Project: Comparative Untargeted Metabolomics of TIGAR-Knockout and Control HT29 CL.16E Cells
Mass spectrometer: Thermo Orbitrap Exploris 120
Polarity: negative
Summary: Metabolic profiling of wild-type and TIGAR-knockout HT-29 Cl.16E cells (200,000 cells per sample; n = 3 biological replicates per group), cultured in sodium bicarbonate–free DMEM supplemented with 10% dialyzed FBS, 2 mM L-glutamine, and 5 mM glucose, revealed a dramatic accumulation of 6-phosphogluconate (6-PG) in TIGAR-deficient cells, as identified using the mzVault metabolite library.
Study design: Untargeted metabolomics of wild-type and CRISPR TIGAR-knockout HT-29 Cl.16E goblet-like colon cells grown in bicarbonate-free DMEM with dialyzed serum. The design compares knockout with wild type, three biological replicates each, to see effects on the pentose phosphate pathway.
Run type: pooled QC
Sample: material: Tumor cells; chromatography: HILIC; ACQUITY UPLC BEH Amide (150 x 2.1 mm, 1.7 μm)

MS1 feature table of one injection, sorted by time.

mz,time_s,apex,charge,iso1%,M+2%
806.5442,117,7.3e5,1,52,-
642.9947,117,1.9e5,-,-,-
910.6723,117,1.7e5,-,-,-
923.6816,117,1.7e5,-,-,-
1017.6729,117,1.5e5,-,-,-
976.0184,117,1.4e5,-,-,-
905.5039,117,1.4e5,1,83,-
848.4724,118,1.1e5,-,-,-
625.3215,118,2.5e5,-,-,-
604.9968,118,1.8e5,-,-,-
877.3331,118,1.4e5,-,-,-
661.3280,118,1.2e5,-,-,-
710.4162,118,1.1e5,-,-,-
425.2571,118,2.0e5,-,-,-
733.3305,118,1.6e5,-,-,-
657.3346,118,1.3e5,-,-,-
840.7450,119,1.6e5,-,-,-
1036.3451,119,1.6e5,-,-,-
833.3460,119,1.1e5,-,-,-
728.0054,119,1.8e5,-,-,-
921.5160,119,1.6e5,-,-,-
471.3355,119,1.5e5,-,-,-
890.7564,119,1.4e5,-,-,-
984.9964,119,1.3e5,-,-,-
602.4916,119,1.2e5,-,-,-
787.6633,119,1.1e5,-,-,-
866.4627,119,4.4e5,-,-,-
853.4924,119,3.7e5,-,-,-
835.6743,119,1.8e5,-,-,-
531.2919,119,1.7e5,-,-,-
785.5012,119,1.6e5,-,-,-
904.5065,119,1.6e5,-,-,-
892.7503,119,1.4e5,-,-,-
888.5109,119,1.4e5,-,-,-
770.2535,119,1.3e5,2,116,-
834.5131,119,1.1e5,-,-,-
889.0105,120,2.6e5,-,-,-
742.5401,120,1.7e5,-,-,-
879.2562,120,1.7e5,-,-,-
942.7617,120,1.7e5,-,-,-
917.7577,120,1.6e5,-,-,-
621.9983,120,1.6e5,-,-,-
446.6521,120,1.3e5,-,-,-
750.3321,120,1.3e5,-,-,-
732.3234,120,1.3e5,-,-,-
926.0081,120,1.2e5,-,-,-
508.2945,120,1.2e5,-,-,-
804.5673,120,1.2e5,-,-,-
715.4912,120,1.1e5,-,-,-
983.6666,120,1.7e5,-,-,-
481.9881,120,1.6e5,-,-,-
570.9924,120,1.4e5,-,-,-
804.5297,120,1.4e5,-,-,-
622.6636,120,1.3e5,-,-,-
843.6506,120,1.2e5,-,-,-
977.6802,120,1.1e5,-,-,-
789.5035,121,1.7e5,-,-,-
729.5032,121,1.6e5,-,-,-
463.9872,121,1.4e5,-,-,-
1016.3422,121,1.3e5,-,-,-
428.9848,121,1.2e5,-,-,-
903.5083,121,1.2e5,-,-,-
902.2630,121,1.3e5,-,-,-
867.4647,122,2.7e5,-,-,-
919.7516,122,1.4e5,2,70,-
586.6636,122,1.3e5,-,-,-
624.6624,122,1.3e5,-,-,-
868.4621,122,3.7e5,1,43,49
906.7535,122,1.5e5,-,-,-
607.6596,122,1.4e5,-,-,-
469.2837,122,1.3e5,-,-,-
669.3469,122,1.9e5,-,-,-
841.2431,122,1.7e5,-,-,-
930.3360,122,1.2e5,-,-,-
780.5279,123,6.7e5,-,-,-
757.5038,123,1.6e5,-,-,-
756.5058,123,1.3e5,-,-,-
842.9859,123,2.0e5,-,-,-
835.6760,123,1.5e5,-,-,-
927.3384,123,1.3e5,-,-,-
781.0082,124,1.9e5,-,-,-
755.5399,124,1.8e5,-,-,-
1017.0100,124,1.6e5,-,-,-
910.6723,124,1.3e5,-,-,-
549.9957,124,1.3e5,-,-,-
922.5160,124,1.2e5,-,-,-
917.2581,124,1.1e5,-,-,-
764.0063,124,2.0e5,-,-,-
834.5124,124,1.6e5,-,-,-
444.6554,124,1.4e5,-,-,-
496.3274,124,1.4e5,-,-,-
844.9819,124,1.1e5,-,-,-
907.0018,124,1.1e5,-,-,-
554.6562,124,1.6e5,-,-,-
964.3416,124,1.6e5,-,-,-
698.3174,124,1.4e5,-,-,-
426.3217,124,1.3e5,-,-,-
464.3204,124,1.3e5,-,-,-
491.4878,124,1.3e5,-,-,-
784.6666,124,1.2e5,-,-,-
931.5070,125,2.5e5,-,-,-
489.4905,125,1.5e5,-,-,-
779.5171,125,3.5e5,-,-,-
781.5347,125,3.2e5,-,-,-
804.6672,125,1.6e5,-,-,-
1015.6783,125,1.1e5,-,-,-
782.5305,125,2.9e5,-,-,-
785.5023,125,1.3e5,-,-,-
926.0065,125,1.2e5,-,-,-
713.3735,125,1.1e5,-,-,-
555.2924,126,3.5e5,-,-,-
1031.6846,126,1.6e5,-,-,-
604.4621,126,1.6e5,-,-,-
1019.3418,126,1.4e5,-,-,-
750.3330,126,1.2e5,-,-,-
928.2652,126,1.1e5,-,-,-
514.6614,126,1.5e5,-,-,-
862.5094,126,1.4e5,-,-,-
835.7579,126,1.3e5,-,-,-
869.3476,126,1.3e5,-,-,-
890.2583,126,1.3e5,-,-,-
888.0130,126,1.2e5,-,-,-
1049.6832,126,1.2e5,-,-,-
771.7511,126,1.6e5,-,-,-
948.5020,126,1.2e5,-,-,-
821.0039,127,1.9e5,-,-,-
945.6740,127,1.4e5,-,-,-
463.6546,127,1.1e5,-,-,-
778.5151,128,6.8e5,-,-,-
906.6812,128,1.7e5,-,-,-
905.0055,128,1.6e5,-,-,-
604.3309,128,1.5e5,-,-,-
888.5120,128,1.4e5,-,-,-
893.2494,128,1.4e5,-,-,-
884.4301,128,1.4e5,-,-,-
549.9972,128,1.2e5,-,-,-
810.4955,128,1.2e5,-,-,-
928.7638,128,1.8e5,-,-,-
729.5034,128,1.8e5,-,-,-
799.3417,128,1.5e5,-,-,-
906.5018,128,1.3e5,-,-,-
732.4983,129,1.6e5,-,-,-
921.5105,129,1.4e5,-,-,-
728.0051,129,2.2e5,-,-,-
961.0137,129,1.6e5,-,-,-
742.5415,129,1.2e5,-,-,-
822.3349,129,1.1e5,-,-,-
907.3451,129,1.7e5,-,-,-
518.6550,129,1.5e5,-,-,-
602.4921,129,1.3e5,-,-,-
866.0065,129,1.2e5,-,-,-
481.9880,130,1.5e5,-,-,-
1036.3445,130,1.4e5,-,-,-
733.9973,130,1.4e5,-,-,-
588.4758,130,1.4e5,-,-,-
787.6657,130,1.3e5,-,-,-
621.9992,130,1.4e5,-,-,-
553.3231,130,3.9e5,-,-,-
920.2500,130,1.3e5,-,-,-
873.0049,131,2.9e5,-,-,-
475.2659,131,2.7e5,-,-,-
890.7572,131,1.9e5,-,-,-
928.0033,131,1.9e5,-,-,-
923.6820,131,1.8e5,-,-,-
480.6567,131,1.6e5,-,-,-
959.6834,131,1.3e5,-,-,-
878.3226,131,1.2e5,-,-,-
446.2309,131,4.3e5,-,-,-
448.2468,131,2.6e5,-,-,-
877.3342,131,2.2e5,-,-,-
828.4715,131,2.0e5,-,-,-
863.5079,131,1.5e5,-,-,-
813.5019,131,1.3e5,-,-,-
928.6689,131,1.2e5,-,-,-
844.9824,131,1.2e5,-,-,-
941.5156,131,2.6e5,-,-,-
769.3320,131,2.0e5,-,-,-
946.3359,131,1.8e5,-,-,-
919.7519,131,1.7e5,-,-,-
852.0003,131,1.6e5,-,-,-
607.6596,131,1.6e5,-,-,-
842.9883,131,1.5e5,-,-,-
461.9901,131,1.5e5,-,-,-
746.3398,131,1.4e5,-,-,-
843.4484,131,1.3e5,-,-,-
411.0879,131,1.3e5,-,-,-
1019.0048,131,1.2e5,-,-,-
1017.0131,131,1.1e5,-,-,-
851.7557,132,3.6e5,-,-,-
763.4900,132,1.3e5,-,-,-
772.2509,132,1.3e5,-,-,-
894.4999,132,3.1e5,-,-,-
853.2543,132,1.8e5,2,94,-
697.6533,132,1.7e5,-,-,-
907.2546,132,1.6e5,-,-,-
948.7490,132,1.5e5,-,-,-
984.6722,132,1.4e5,-,-,-
827.4757,132,2.7e5,-,-,-
716.5237,132,2.4e5,-,-,-
879.7553,132,2.2e5,-,-,-
755.5022,132,1.4e5,-,-,-
762.4833,133,1.9e5,-,-,-
799.3418,133,1.6e5,-,-,-
1016.3439,133,1.2e5,-,-,-
1015.6766,133,1.2e5,-,-,-
530.2890,133,5.0e5,-,-,-
766.0034,133,4.2e5,-,-,-
822.4589,133,4.2e5,1,54,-
849.2592,133,2.1e5,-,-,-
784.5039,133,1.8e5,-,-,-
880.9903,133,1.7e5,-,-,-
428.3189,133,1.6e5,-,-,-
902.2631,133,1.6e5,-,-,-
679.6621,133,1.6e5,-,-,-
891.2543,133,1.6e5,-,-,-
639.6659,133,1.6e5,-,-,-
884.4310,133,1.6e5,-,-,-
852.7529,133,1.5e5,-,-,-
933.9985,133,1.5e5,-,-,-
942.2634,133,1.4e5,-,-,-
877.5062,133,1.4e5,-,-,-
928.2663,133,1.2e5,-,-,-
840.4474,134,3.8e5,1,47,83
586.2334,134,2.7e5,-,-,-
865.0068,134,2.1e5,1,55,-
724.5056,134,2.1e5,-,-,-
696.9888,134,2.1e5,-,-,-
945.6725,134,1.8e5,-,-,-
896.4956,134,1.7e5,-,-,-
785.3289,134,1.5e5,-,-,-
419.1697,134,1.5e5,-,-,-
926.6738,134,1.4e5,-,-,-
568.9959,134,1.4e5,-,-,-
934.7527,134,1.4e5,-,-,-
946.3355,134,1.4e5,-,-,-
876.5055,134,1.2e5,-,-,-
754.4979,134,2.3e5,-,-,-
821.6690,134,1.6e5,-,-,-
622.6644,134,1.5e5,-,-,-
570.9927,134,1.4e5,-,-,-
602.4915,134,1.2e5,-,-,-
785.5014,134,1.8e5,-,-,-
838.4331,134,1.8e5,-,-,-
841.2434,134,1.6e5,-,-,-
481.9882,134,1.6e5,-,-,-
904.5059,134,1.5e5,-,-,-
519.3210,134,1.2e5,-,-,-
602.2058,134,1.2e5,-,-,-
1049.6835,134,1.1e5,-,-,-
781.6735,135,2.5e5,-,-,-
624.6613,135,1.7e5,-,-,-
863.5087,135,1.7e5,-,-,-
531.2924,135,1.5e5,-,-,-
782.0069,135,1.5e5,-,-,-
921.0064,135,1.5e5,-,-,-
906.6822,135,1.2e5,-,-,-
879.7535,135,2.8e5,-,-,-
397.2260,135,1.8e5,-,-,-
1017.6727,135,1.4e5,-,-,-
771.2524,135,1.8e5,-,-,-
684.4014,135,1.7e5,-,-,-
489.4904,135,1.4e5,-,-,-
930.3383,135,1.3e5,-,-,-
786.6612,135,1.1e5,-,-,-
515.3173,136,2.6e5,-,-,-
621.9992,136,1.3e5,-,-,-
915.0140,136,1.2e5,-,-,-
884.4289,136,1.2e5,-,-,-
753.5028,136,2.9e5,-,-,-
871.6748,136,1.9e5,-,-,-
879.5054,136,1.7e5,-,-,-
623.3297,136,1.6e5,-,-,-
508.2947,136,1.5e5,-,-,-
1012.6870,136,1.2e5,-,-,-
767.3352,136,4.1e5,-,-,-
840.3272,136,3.3e5,-,-,-
534.9911,136,1.3e5,-,-,-
445.3215,136,1.3e5,-,-,-
444.6557,136,1.3e5,-,-,-
733.9959,136,1.2e5,-,-,-
892.2520,137,2.7e5,-,-,-
428.9845,137,1.7e5,-,-,-
928.6682,137,1.7e5,-,-,-
767.6622,137,1.6e5,-,-,-
661.3279,137,1.5e5,-,-,-
753.4195,137,1.1e5,-,-,-
694.3327,137,1.9e5,-,-,-
960.3491,137,1.8e5,-,-,-
1017.0071,137,1.5e5,-,-,-
755.5019,137,1.5e5,-,-,-
851.0041,137,1.3e5,-,-,-
840.4983,137,2.3e5,-,-,-
606.9940,137,2.2e5,-,-,-
978.3474,137,1.8e5,-,-,-
928.2671,137,1.6e5,-,-,-
787.6651,137,1.5e5,-,-,-
445.9861,137,1.3e5,-,-,-
730.6689,138,4.1e5,-,-,-
928.3410,138,3.8e5,-,-,-
874.3321,138,3.2e5,-,-,-
1034.3476,138,2.9e5,-,-,-
919.5072,138,2.8e5,-,-,-
1031.6850,138,2.2e5,-,-,-
878.9946,138,2.0e5,-,-,-
929.5125,138,1.5e5,-,-,-
877.6588,138,1.4e5,-,-,-
948.5010,138,1.4e5,-,-,-
766.9983,138,1.3e5,-,-,-
746.3394,138,1.3e5,-,-,-
752.4997,138,5.7e5,-,-,-
980.3420,138,2.7e5,-,-,-
772.5300,138,2.4e5,-,-,-
604.9967,138,2.2e5,-,-,-
919.2526,138,2.1e5,-,-,-
895.5017,138,1.6e5,-,-,-
769.3314,138,1.5e5,-,-,-
870.4727,138,1.4e5,-,-,-
588.4760,138,1.3e5,-,-,-
985.6622,138,1.1e5,-,-,-
1018.3391,138,1.1e5,-,-,-
564.2478,138,2.0e5,-,-,-
834.5119,138,1.7e5,-,-,-
926.0094,138,1.4e5,-,-,-
1016.3430,138,1.4e5,-,-,-
482.6540,138,1.3e5,-,-,-
749.6670,139,2.4e5,-,-,-
844.3169,139,1.6e5,-,-,-
947.3396,139,3.0e5,-,-,-
905.0040,139,1.7e5,-,-,-
500.9871,139,2.7e5,-,-,-
963.6770,139,2.2e5,-,-,-
946.3360,139,1.9e5,-,-,-
698.3181,139,1.5e5,-,-,-
766.6662,140,4.4e5,-,-,-
786.9991,140,2.7e5,-,-,-
642.3293,140,2.4e5,-,-,-
961.6796,140,2.2e5,-,-,-
747.0044,140,1.9e5,-,-,-
907.0033,140,1.6e5,-,-,-
817.6754,140,1.4e5,-,-,-
742.5411,140,1.1e5,-,-,-
551.3282,140,3.4e5,-,-,-
842.9863,140,2.0e5,-,-,-
920.2513,140,1.6e5,-,-,-
880.9865,140,1.2e5,-,-,-
959.6833,140,1.2e5,-,-,-
781.0080,141,2.1e5,-,-,-
771.2528,141,1.9e5,-,-,-
879.7537,141,1.9e5,-,-,-
905.5041,141,1.5e5,-,-,-
821.6690,141,1.5e5,-,-,-
843.6518,141,1.4e5,-,-,-
893.7485,141,1.3e5,-,-,-
783.0052,141,5.9e5,-,-,-
731.9994,141,4.8e5,-,-,-
920.5106,141,2.5e5,-,-,-
910.0067,141,2.4e5,-,-,-
878.5072,141,2.1e5,-,-,-
930.3356,141,1.6e5,-,-,-
902.2627,141,1.6e5,-,-,-
643.6605,141,1.5e5,-,-,-
589.9916,141,1.3e5,-,-,-
964.3409,141,1.3e5,-,-,-
855.5001,141,1.1e5,-,-,-
876.3276,141,2.4e5,-,-,-
842.3210,141,2.3e5,-,-,-
890.7568,141,1.6e5,2,115,-
948.7464,141,1.6e5,-,-,-
496.3275,141,1.5e5,-,-,-
501.6531,141,1.3e5,-,-,-
463.6546,141,1.2e5,-,-,-
774.5441,142,2.0e5,-,-,-
877.6588,142,1.3e5,-,-,-
800.6728,142,3.1e5,-,-,-
819.6723,142,2.4e5,-,-,-
518.6550,142,1.9e5,-,-,-
513.9954,142,1.3e5,-,-,-
732.3258,142,1.3e5,-,-,-
849.2591,142,1.2e5,-,-,-
925.6784,142,4.5e5,-,-,-
890.0092,142,3.3e5,-,-,-
462.9888,142,3.1e5,1,47,-
780.5675,142,2.1e5,-,-,-
864.0080,142,2.1e5,-,-,-
977.6823,142,1.4e5,-,-,-
921.0004,142,1.3e5,-,-,-
1018.3390,142,1.3e5,-,-,-
876.5065,142,1.1e5,-,-,-
593.1302,142,1.1e5,-,-,-
584.2162,143,2.5e5,-,-,-
1015.6757,143,1.8e5,-,-,-
624.6612,143,1.6e5,-,-,-
867.4659,143,1.5e5,-,-,-
797.4465,143,1.5e5,-,-,-
1049.6809,143,1.4e5,-,-,-
802.9984,143,1.4e5,-,-,-
907.2520,143,1.2e5,-,-,-
489.4907,143,1.2e5,-,-,-
946.5072,143,5.5e5,-,-,-
943.2606,143,3.1e5,-,-,-
